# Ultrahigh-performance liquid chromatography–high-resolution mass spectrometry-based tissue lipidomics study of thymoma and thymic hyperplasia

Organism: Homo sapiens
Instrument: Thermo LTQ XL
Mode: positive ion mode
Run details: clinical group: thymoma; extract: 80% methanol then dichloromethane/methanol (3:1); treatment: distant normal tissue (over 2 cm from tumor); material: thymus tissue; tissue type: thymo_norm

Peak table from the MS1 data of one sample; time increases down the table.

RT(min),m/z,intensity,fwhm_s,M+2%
0.65,432.268,2.4e4,7,-
0.65,732.502,2.4e4,6,-
0.65,432.216,2.2e4,9,-
0.65,693.549,2.1e4,6,-
0.65,334.295,1.6e4,9,-
0.65,275.293,1.5e4,6,-
0.65,393.302,1.5e4,7,-
0.65,407.356,1.2e4,5,-
0.65,133.097,9.2e3,10,-
0.65,200.237,8.2e3,9,-
0.65,275.599,8.1e3,5,-
0.65,793.132,7.1e3,4,-
0.66,275.270,5.6e4,6,-
0.66,275.286,4.5e4,5,-
0.66,274.327,2.4e4,4,-
0.66,460.257,2.4e4,7,-
0.66,437.202,2.3e4,8,-
0.66,274.322,2.3e4,6,-
0.66,186.222,2.3e4,5,-
0.66,274.231,2.3e4,7,-
0.66,432.212,2.0e4,4,-
0.66,274.318,2.0e4,8,-
0.66,433.227,2.0e4,7,-
0.66,274.226,1.9e4,10,-
0.66,460.288,1.6e4,6,-
0.66,719.969,1.5e4,5,-
0.66,274.473,1.3e4,6,-
0.66,275.290,1.2e4,8,-
0.66,100.075,1.1e4,10,-
0.66,314.269,9.0e3,11,-
0.66,829.530,8.8e3,5,-
0.66,266.285,8.4e3,4,-
0.66,315.457,8.3e3,8,-
0.66,808.021,7.9e3,7,-
0.66,160.181,7.6e3,7,-
0.66,283.839,7.4e3,15,-
0.68,316.285,7.3e4,5,-
0.68,244.264,4.1e4,7,-
0.68,397.269,3.9e4,5,-
0.68,274.243,3.2e4,7,-
0.68,526.289,3.2e4,8,-
0.68,274.311,2.5e4,7,-
0.68,213.149,1.5e4,6,-
0.68,417.219,1.3e4,4,-
0.68,274.196,1.2e4,5,-
0.68,785.504,1.0e4,7,-
0.68,274.370,7.6e3,7,-
0.68,503.311,7.3e3,8,-
0.69,156.077,4.0e4,32,-
0.69,256.264,3.4e4,6,-
0.69,450.203,2.1e4,6,-
0.69,741.476,1.8e4,6,-
0.69,697.452,1.8e4,6,-
0.69,478.234,1.6e4,4,-
0.69,763.500,1.4e4,7,-
0.69,528.270,9.5e3,5,-
0.69,474.283,8.8e3,10,-
0.69,820.544,8.1e3,6,-
0.69,242.242,7.7e3,5,-
0.71,324.274,4.0e4,5,-
0.71,294.243,2.2e4,6,-
0.71,278.248,1.9e4,7,-
0.71,719.467,1.3e4,8,-
0.71,675.439,1.1e4,8,-
0.71,609.399,6.7e3,5,-
0.71,653.426,6.4e3,8,-
0.72,341.244,2.1e4,5,-
0.72,619.162,2.1e4,8,-
0.72,280.248,1.7e4,5,-
0.72,397.199,1.1e4,9,-
0.72,708.488,8.3e3,6,-
0.74,664.160,2.8e4,7,-
0.74,314.342,2.8e4,6,-
0.74,664.461,1.3e4,5,-
0.74,679.225,8.2e3,6,-
0.74,635.156,6.8e3,6,-
0.75,576.409,6.5e4,5,-
0.75,317.115,6.4e4,5,-
0.75,318.241,4.9e4,6,-
0.75,509.286,3.6e4,5,-
0.75,678.211,3.5e4,8,-
0.75,320.256,3.3e4,7,-
0.75,334.214,3.0e4,6,-
0.75,336.230,2.3e4,9,-
0.75,620.434,2.1e4,6,-
0.75,493.312,1.5e4,6,-
0.75,286.274,1.4e4,6,-
0.75,553.311,1.4e4,6,-
0.75,265.144,1.2e4,6,-
0.75,484.384,1.1e4,4,-
0.75,372.310,1.0e4,6,-
0.75,638.329,9.5e3,6,-
0.75,328.357,8.9e3,6,-
0.75,646.150,8.9e3,8,-
0.75,564.294,8.6e3,5,-
0.75,297.290,8.0e3,8,-
0.75,636.164,7.8e3,6,-
0.77,301.142,6.4e4,5,-
0.77,258.280,5.1e4,5,-
0.77,465.260,4.1e4,5,-
0.77,214.253,4.0e4,5,-
0.77,421.235,3.3e4,5,-
0.77,472.362,2.9e4,6,-
0.77,232.206,2.5e4,5,-
0.77,396.331,1.5e4,7,-
0.77,272.296,1.4e4,7,-
0.77,506.252,1.1e4,5,-
0.77,440.357,1.1e4,7,-
0.77,398.325,1.0e4,10,-
0.77,654.131,6.1e3,7,-
0.78,324.217,4.7e4,6,-
0.78,405.260,4.3e4,6,-
0.78,205.086,3.4e4,5,-
0.78,449.286,2.4e4,6,-
0.78,361.234,1.3e4,6,-
0.78,370.331,1.3e4,8,-
0.78,372.346,8.1e3,8,-
0.78,534.284,7.6e3,7,-
0.78,259.191,7.1e3,4,-
0.78,568.338,6.8e3,5,-
0.78,415.389,6.7e3,10,-
0.78,516.388,6.6e3,8,-
0.78,398.362,6.1e3,10,-
0.80,321.149,4.7e4,5,-
0.80,354.337,4.1e4,6,-
0.80,232.173,3.4e4,5,-
0.80,377.209,1.9e4,6,-
0.80,284.295,1.9e4,5,-
0.80,384.356,1.7e4,14,-
0.80,634.450,1.3e4,5,-
0.80,436.113,1.2e4,5,-
0.80,200.154,1.0e4,5,-
0.80,228.269,9.9e3,6,-
0.80,404.355,9.7e3,4,-
0.80,383.276,8.5e3,4,-
0.80,722.502,6.8e3,5,-
0.80,429.396,6.7e3,12,-
0.82,544.339,6.2e4,6,-
0.82,418.389,5.8e4,5,-
0.82,562.318,1.3e4,7,-
0.82,324.290,1.3e4,9,-
0.82,590.424,1.2e4,5,-
0.82,678.477,1.1e4,5,-
0.82,494.323,1.1e4,7,-
0.82,368.316,8.6e3,8,-
0.82,590.350,8.3e3,6,-
0.82,572.333,6.5e3,4,-
0.83,342.373,7.0e4,5,-
0.83,284.332,2.8e4,5,-
0.83,444.403,2.5e4,6,-
0.83,502.372,1.9e4,6,-
0.83,530.287,1.8e4,5,-
0.83,546.398,1.3e4,5,-
0.83,291.253,1.2e4,5,-
0.83,548.333,1.2e4,6,-
0.83,398.231,1.1e4,6,-
0.83,287.222,1.0e4,4,-
0.83,454.372,9.0e3,5,-
0.83,304.249,7.4e3,7,-
0.85,478.292,6.5e4,6,-
0.85,316.309,3.2e4,6,-
0.85,506.286,1.6e4,5,-
0.85,384.359,1.5e4,20,-
0.85,371.363,1.4e4,10,-
0.85,458.346,1.2e4,5,-
0.85,384.334,1.2e4,9,-
0.85,683.627,1.1e4,4,-
0.85,732.546,8.2e3,4,-
0.85,546.358,6.3e3,8,-
0.86,550.446,6.6e4,6,-
0.86,353.121,3.9e4,5,-
0.86,198.286,1.7e4,11,-
0.86,366.321,1.4e4,6,-
0.86,531.273,1.3e4,5,-
0.86,523.244,1.3e4,5,-
0.86,414.320,1.1e4,5,-
0.86,443.394,9.9e3,12,-
0.86,410.347,9.6e3,4,-
0.86,616.343,8.0e3,5,-
0.86,350.305,7.7e3,7,-
0.86,688.518,6.9e3,4,-
0.86,122.125,6.7e3,29,-
0.88,286.311,3.0e4,6,-
0.88,600.466,1.5e4,6,-
0.88,322.295,1.4e4,5,-
0.88,457.435,1.3e4,12,-
0.88,524.297,1.3e4,7,-
0.88,644.492,1.2e4,5,-
0.88,370.295,1.1e4,8,-
0.88,480.155,9.4e3,5,-
0.88,342.337,7.5e3,6,-
0.88,658.508,6.7e3,5,-
0.89,512.415,2.5e4,6,-
0.89,556.440,1.9e4,6,-
0.89,625.623,1.8e4,5,-
0.89,326.306,1.7e4,8,-
0.89,674.462,9.4e3,5,-
0.89,654.330,8.2e3,7,-
0.89,526.408,8.2e3,4,-
0.89,266.285,6.6e3,10,-
0.91,468.389,3.2e4,6,-
0.91,312.326,1.1e4,7,-
0.91,346.980,8.5e3,5,-
0.91,390.276,7.8e3,7,-
0.91,518.321,6.2e3,5,-
0.91,328.358,6.1e3,5,-
0.93,278.248,4.4e4,6,12
0.93,424.363,3.6e4,6,-
0.93,374.303,3.1e4,7,-
0.93,436.341,1.6e4,17,-
0.93,570.456,1.5e4,7,-
0.93,614.482,9.9e3,7,-
0.94,380.337,3.7e4,6,-
0.94,205.075,6.4e3,26,-
0.94,408.367,6.3e3,6,-
0.96,534.451,4.3e4,6,-
0.96,463.378,3.4e4,6,-
0.96,254.248,3.1e4,7,-
0.96,526.430,2.5e4,6,-
0.96,268.300,1.9e4,6,-
0.96,299.306,1.3e4,6,-
0.96,508.435,1.3e4,5,-
0.96,364.342,9.8e3,7,-
0.96,427.354,8.1e3,6,-
0.96,324.363,7.4e3,6,-
0.96,267.983,6.1e3,16,-
0.98,480.308,7.3e4,6,-
0.98,336.311,6.7e4,6,-
0.98,256.300,3.3e4,11,-
0.98,482.404,2.4e4,7,-
0.98,490.458,1.9e4,5,-
0.98,485.359,1.5e4,6,-
0.98,446.419,1.2e4,5,-
0.98,445.367,1.2e4,6,-
0.98,533.502,9.9e3,5,-
0.98,275.259,6.3e3,6,-
0.99,312.363,4.5e4,6,-
0.99,313.274,2.8e4,7,-
0.99,438.378,2.7e4,7,-
0.99,292.285,1.8e4,6,-
0.99,427.356,1.1e4,4,-
1.01,480.344,3.8e4,6,-
1.01,394.352,3.5e4,6,-
1.01,617.597,3.1e4,9,-
1.01,351.323,2.3e4,5,-
1.01,250.956,2.2e4,23,-
1.01,330.300,1.8e4,8,-
1.01,601.334,1.6e4,6,-
1.01,618.360,1.3e4,7,-
1.01,198.281,1.2e4,7,-
1.01,328.321,1.0e4,6,-
1.01,318.219,7.6e3,7,-
1.01,189.097,6.6e3,20,-
1.02,302.246,3.2e4,6,-
1.02,350.327,3.0e4,7,-
1.02,583.323,1.6e4,6,-
1.02,364.216,1.3e4,8,-
1.02,510.354,9.4e3,7,-
1.02,456.289,9.0e3,7,-
1.02,554.175,8.1e3,6,-
1.02,263.237,7.1e3,7,-
1.02,258.222,6.5e3,17,-
1.04,408.293,1.6e4,6,-
1.04,417.322,1.1e4,6,-
1.04,232.173,1.1e4,7,-
1.04,733.515,6.4e3,6,-
1.06,172.116,5.0e4,6,-
1.06,377.211,2.8e4,6,-
1.06,482.359,1.9e4,7,-
1.06,325.321,1.4e4,9,-
1.06,314.342,1.4e4,7,-
1.06,618.600,1.1e4,9,-
1.06,376.319,1.0e4,10,-
1.06,157.134,9.8e3,7,-
1.06,540.445,8.3e3,9,-
1.06,628.497,6.7e3,8,-
1.06,413.265,6.1e3,31,-
1.07,399.395,6.2e4,5,-
1.07,464.313,3.5e4,7,-
1.07,526.313,3.3e4,7,-
1.07,270.280,2.2e4,6,-
1.07,382.331,1.5e4,22,-
1.07,508.375,9.6e3,7,-
1.07,384.335,9.5e3,8,-
1.07,581.398,8.2e3,17,-
1.07,898.598,8.0e3,7,-
1.07,689.490,7.7e3,6,-
1.07,584.472,7.1e3,6,-
1.07,280.256,7.0e3,8,-
1.07,921.115,6.4e3,6,-
1.09,284.332,7.1e4,8,-
1.09,116.143,3.2e4,21,-
1.09,103.123,2.4e4,20,-
1.09,125.107,1.9e4,17,-
1.09,139.123,1.2e4,11,-
1.09,876.586,1.0e4,6,-
1.09,645.465,9.8e3,6,-
1.09,427.388,9.2e3,6,-
1.09,667.477,8.3e3,5,-
1.09,854.573,6.5e3,10,-
1.11,115.123,2.6e4,20,-
1.11,535.519,2.3e4,4,-
1.11,269.227,1.7e4,4,-
1.11,601.438,7.1e3,9,-
1.12,561.536,3.4e4,6,-
1.12,511.519,2.2e4,5,-
1.12,411.394,1.1e4,6,-
1.12,496.419,9.5e3,9,-
1.12,408.367,8.5e3,11,-
1.12,832.559,6.9e3,8,-
1.12,593.595,6.3e3,4,-
1.14,568.427,3.9e4,7,-
1.14,273.291,1.1e4,7,-
1.14,452.394,9.0e3,9,-
1.14,356.389,8.7e3,7,-
1.16,326.305,9.8e3,7,-
1.16,551.586,6.0e3,4,-
1.17,198.283,1.4e4,23,-
1.17,462.394,9.7e3,7,-
1.17,452.312,7.4e3,9,-
1.17,551.425,7.2e3,6,-
1.17,597.513,6.8e3,5,-
1.17,282.300,6.0e3,10,-
1.19,327.337,3.4e4,7,-
1.19,665.576,2.2e4,8,-
1.19,398.247,7.0e3,13,-
1.19,583.413,6.8e3,18,-
1.21,298.347,6.0e4,7,-
1.21,105.042,3.7e4,7,-
1.21,623.529,2.7e4,8,-
1.21,412.378,1.6e4,30,-
1.21,532.226,1.0e4,12,-
1.21,918.802,9.6e3,6,-
1.21,567.420,8.7e3,9,-
1.21,918.745,7.9e3,7,-
1.21,723.159,7.6e3,6,-
1.21,439.425,6.9e3,10,-
1.21,912.795,6.8e3,6,-
1.22,585.532,3.9e4,7,-
1.22,549.409,2.0e4,8,-
1.22,917.784,2.0e4,7,-
1.22,631.524,1.2e4,10,-
1.22,320.235,1.1e4,10,-
1.22,928.774,1.0e4,8,-
1.22,963.640,9.2e3,6,-
1.22,258.280,8.8e3,10,-
1.22,424.282,8.7e3,10,-
1.22,864.296,8.6e3,6,-
1.22,767.686,6.9e3,10,-
1.22,116.082,6.5e3,24,-
1.24,408.308,5.1e4,9,11
1.24,366.232,4.8e4,12,-
1.24,282.286,3.6e4,10,-
1.24,647.503,2.6e4,9,-
1.24,563.571,2.5e4,8,-
1.24,458.305,2.4e4,13,-
1.24,344.262,1.6e4,7,-
1.24,433.284,1.4e4,7,-
1.24,472.356,1.2e4,12,-
1.24,352.394,7.6e3,6,-
1.24,227.165,7.4e3,14,-
1.24,913.753,7.4e3,6,-
1.24,288.287,7.2e3,8,-
1.24,667.597,6.8e3,9,-
1.24,429.363,6.8e3,11,-
1.24,282.304,6.6e3,10,-
1.26,688.369,3.0e4,7,-
1.26,563.579,1.5e4,5,-
1.26,444.362,1.3e4,13,-
1.26,384.357,1.2e4,16,-
1.26,282.291,1.1e4,11,-
1.26,386.326,1.1e4,8,-
1.26,200.152,1.0e4,6,-
1.26,364.342,9.7e3,9,-
1.26,563.520,9.6e3,11,-
1.26,1198.027,7.9e3,6,-
1.26,338.331,7.3e3,13,-
1.27,566.407,3.3e4,14,-
1.27,282.271,1.6e4,11,-
1.27,431.383,1.4e4,12,-
1.27,384.360,1.0e4,12,-
1.27,308.295,9.6e3,10,-
1.27,589.566,7.8e3,8,-
1.29,453.441,8.5e3,5,-
1.29,384.333,7.9e3,13,-
1.29,151.035,7.6e3,7,-
1.30,296.295,1.1e4,10,-
1.30,320.316,7.2e3,7,-
1.32,546.436,1.9e4,8,-
1.32,384.337,1.2e4,15,-
1.34,610.461,8.2e3,11,-
1.34,474.312,6.1e3,7,-
1.37,316.309,1.8e4,7,-
1.37,791.560,8.5e3,7,-
1.39,139.123,1.4e4,19,-
1.39,286.253,1.3e4,8,-
1.39,445.353,1.0e4,8,-
1.39,769.544,7.2e3,6,-
1.39,356.279,7.1e3,7,-
1.41,467.456,1.9e4,8,-
